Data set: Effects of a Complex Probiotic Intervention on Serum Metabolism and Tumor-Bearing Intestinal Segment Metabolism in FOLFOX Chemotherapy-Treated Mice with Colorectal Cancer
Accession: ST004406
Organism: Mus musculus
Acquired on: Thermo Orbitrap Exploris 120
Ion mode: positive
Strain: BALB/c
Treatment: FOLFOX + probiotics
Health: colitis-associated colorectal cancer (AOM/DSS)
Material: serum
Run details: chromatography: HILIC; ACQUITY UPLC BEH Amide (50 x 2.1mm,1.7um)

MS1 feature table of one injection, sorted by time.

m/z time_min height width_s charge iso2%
969.818 4.60 9.7e4 6 - -
874.739 4.60 9.2e4 5 - -
973.378 4.60 8.9e4 8 3 -
1094.541 4.60 8.4e4 11 2 -
1097.911 4.60 7.6e4 8 2 -
1039.147 4.60 7.4e4 36 - -
171.090 4.60 6.9e4 53 - -
304.162 4.61 1.5e6 9 1 -
876.392 4.61 8.3e5 4 2 -
806.336 4.61 5.7e5 2 2 -
241.031 4.61 3.5e5 29 - -
1092.290 4.61 3.4e5 5 2 -
589.272 4.61 2.6e5 3 3 -
449.078 4.61 2.2e5 13 - -
933.922 4.61 2.0e5 3 2 -
1094.039 4.61 2.0e5 8 1 97
399.145 4.61 1.9e5 17 - -
428.099 4.61 1.8e5 14 - -
974.037 4.61 1.5e5 6 - -
1090.163 4.61 1.4e5 6 - -
876.242 4.61 1.3e5 7 - -
874.539 4.61 1.3e5 9 - -
876.443 4.61 1.2e5 6 - -
876.042 4.61 1.2e5 6 2 -
290.171 4.61 1.1e5 5 - -
1097.663 4.61 9.8e4 7 2 -
1187.022 4.61 8.8e4 9 - -
969.371 4.61 8.4e4 6 3 -
465.052 4.61 8.0e4 9 - -
895.379 4.62 1.2e6 2 2 -
982.740 4.62 2.6e5 3 - -
206.055 4.62 1.9e5 7 - -
982.487 4.62 1.5e5 3 2 -
977.246 4.62 1.3e5 3 - -
874.640 4.62 9.2e4 12 - -
247.165 4.62 8.4e4 9 - -
1098.543 4.62 8.2e4 5 - -
223.045 4.62 7.7e4 74 - -
597.255 4.63 5.1e5 3 3 -
1094.918 4.63 1.1e5 10 - -
239.001 4.63 1.0e5 20 - -
1038.523 4.63 7.3e4 7 - -
427.095 4.64 1.1e6 14 - -
262.051 4.64 9.5e5 8 - -
340.028 4.64 7.4e4 7 - -
276.155 4.66 1.2e6 7 1 -
221.150 4.66 8.6e5 13 1 -
1090.039 4.66 9.5e4 9 - -
429.090 4.67 9.7e4 13 - -
220.925 4.68 8.0e4 38 - -
370.074 4.69 2.3e5 15 - -
556.138 4.69 9.1e4 10 - -
142.061 4.69 6.7e4 14 - -
110.071 4.71 2.2e6 4 - -
613.160 4.71 5.2e5 10 1 11
345.078 4.71 9.9e4 6 - -
307.083 4.71 7.5e4 8 - -
635.142 4.71 7.4e4 8 - -
375.224 4.72 1.4e6 2 - -
116.071 4.72 9.4e5 36 - -
188.115 4.72 6.3e5 2 - -
642.326 4.72 5.6e5 4 3 -
289.140 4.72 1.1e5 41 - -
183.149 4.72 7.6e4 7 - -
172.108 4.73 1.1e5 14 - -
142.948 4.73 1.1e5 18 - -
110.071 4.74 2.3e6 20 1 -
204.147 4.74 1.5e5 15 - -
82.053 4.74 8.3e4 64 - -
155.045 4.76 6.8e4 39 - -
129.074 4.76 6.6e4 45 - -
242.642 4.77 1.9e6 4 2 -
157.074 4.77 3.4e5 62 - -
484.277 4.77 3.3e5 4 - -
70.065 4.78 7.1e5 4 - -
115.087 4.81 2.6e6 20 - -
205.155 4.82 7.7e5 13 1 -
279.686 4.82 1.2e5 5 2 -
70.065 4.83 8.8e5 23 - -
158.080 4.84 1.4e5 65 - -
188.139 4.86 4.4e5 11 - -
130.097 4.86 2.4e5 28 - -
272.018 4.86 2.1e5 44 - -
301.152 4.86 1.8e5 3 - -
297.145 4.86 1.1e5 38 - -
127.098 4.86 9.1e4 7 - -
158.165 4.86 8.1e4 74 - -
85.076 4.86 8.0e4 38 - -
116.090 4.87 1.3e5 19 - -
197.100 4.87 7.7e4 16 - -
521.272 4.88 1.0e6 5 - -
521.021 4.88 7.8e5 6 2 -
521.773 4.88 3.0e5 4 - -
174.124 4.88 2.5e5 15 - -
499.514 4.88 1.5e5 3 - -
499.263 4.88 1.3e5 3 2 -
133.102 4.88 6.7e4 17 - -
191.139 4.89 2.8e6 16 1 -
189.135 4.89 8.3e5 22 - -
694.360 4.89 1.5e5 6 3 -
116.074 4.89 9.8e4 7 - -
84.081 4.90 9.9e5 4 1 -
218.150 4.90 2.2e5 16 - -
460.253 4.90 1.3e5 3 - -
274.013 4.90 8.7e4 42 - -
134.094 4.90 6.8e4 18 - -
260.197 4.92 7.1e5 4 1 -
176.116 4.92 6.5e5 24 - -
129.102 4.92 3.3e5 27 - -
158.092 4.92 2.4e5 25 - -
319.161 4.92 1.3e5 19 - -
971.263 4.92 6.8e4 7 - -
131.090 4.93 2.2e5 16 - -
156.083 4.93 2.1e5 38 - -
191.077 4.93 1.2e5 13 - -
148.110 4.93 1.0e5 16 - -
72.081 4.95 4.9e5 83 - -
169.094 4.95 1.6e5 12 - -
190.157 4.95 1.5e5 9 - -
130.086 4.97 3.4e6 16 - -
144.102 4.97 2.2e5 8 - -
147.105 4.97 7.6e4 8 - -
189.151 4.98 1.2e5 7 - -
157.108 4.98 1.1e5 23 - -
973.820 4.98 6.6e4 4 - -
175.098 4.99 7.6e4 17 - -
161.128 5.00 2.2e6 13 1 -
391.961 5.00 8.3e4 37 - -
874.638 5.00 8.3e4 21 - -
200.023 5.00 7.6e4 56 - -
357.250 5.02 1.4e6 4 1 -
208.156 5.02 2.1e5 13 - -
179.128 5.02 1.9e5 4 - -
1038.523 5.02 6.7e4 19 - -
1038.647 5.03 9.0e4 30 - -
175.135 5.03 7.4e4 19 - -
309.166 5.05 1.1e6 30 1 -
109.076 5.05 1.2e5 74 - -
369.250 5.07 3.5e5 5 1 -
106.086 5.07 1.6e5 99 - -
151.062 5.07 1.0e5 95 - -
546.242 5.07 8.6e4 5 - -
185.128 5.07 8.3e4 8 - -
175.143 5.08 3.4e6 9 1 -
874.338 5.08 8.2e4 4 - -
151.626 5.09 3.5e5 6 2 -
298.187 5.12 5.2e5 11 1 -
197.988 5.12 9.5e4 59 - -
174.972 5.13 6.6e4 41 - -
95.060 5.15 1.3e5 70 - -
74.060 5.17 6.6e5 55 - -
104.071 5.17 5.7e5 102 - -
152.071 5.17 1.5e5 118 - -
228.090 5.17 1.1e5 33 - -
263.176 5.19 6.6e4 96 - -
122.081 5.23 9.8e5 55 - -
97.076 5.23 7.7e5 82 1 -
206.152 5.23 1.6e5 11 2 -
202.180 5.23 1.2e5 116 - -
165.139 5.23 7.3e4 26 - -
106.065 5.23 6.9e4 35 - -
146.081 5.25 2.2e5 110 - -
120.081 5.25 1.8e5 23 - -
99.092 5.25 1.0e5 32 - -
191.154 5.25 8.1e4 20 - -
151.123 5.25 7.8e4 37 - -
250.178 5.26 1.3e5 47 - -
301.141 5.30 1.1e5 45 - -
834.601 5.30 6.8e4 9 1 -
786.602 5.31 3.8e5 12 1 -
810.602 5.31 7.1e4 11 1 -
177.139 5.33 9.0e4 24 - -
813.686 5.34 1.3e5 24 1 -
788.615 5.34 1.2e5 18 1 -
130.159 5.43 4.6e5 16 1 -
260.213 5.46 9.8e4 19 - -
246.197 5.46 8.6e4 22 - -
122.081 5.53 8.8e5 18 - -
250.988 5.61 1.0e5 24 - -
647.460 5.73 1.2e5 22 1 14
74.097 5.93 1.5e6 10 - -
102.128 5.93 7.6e5 5 - -
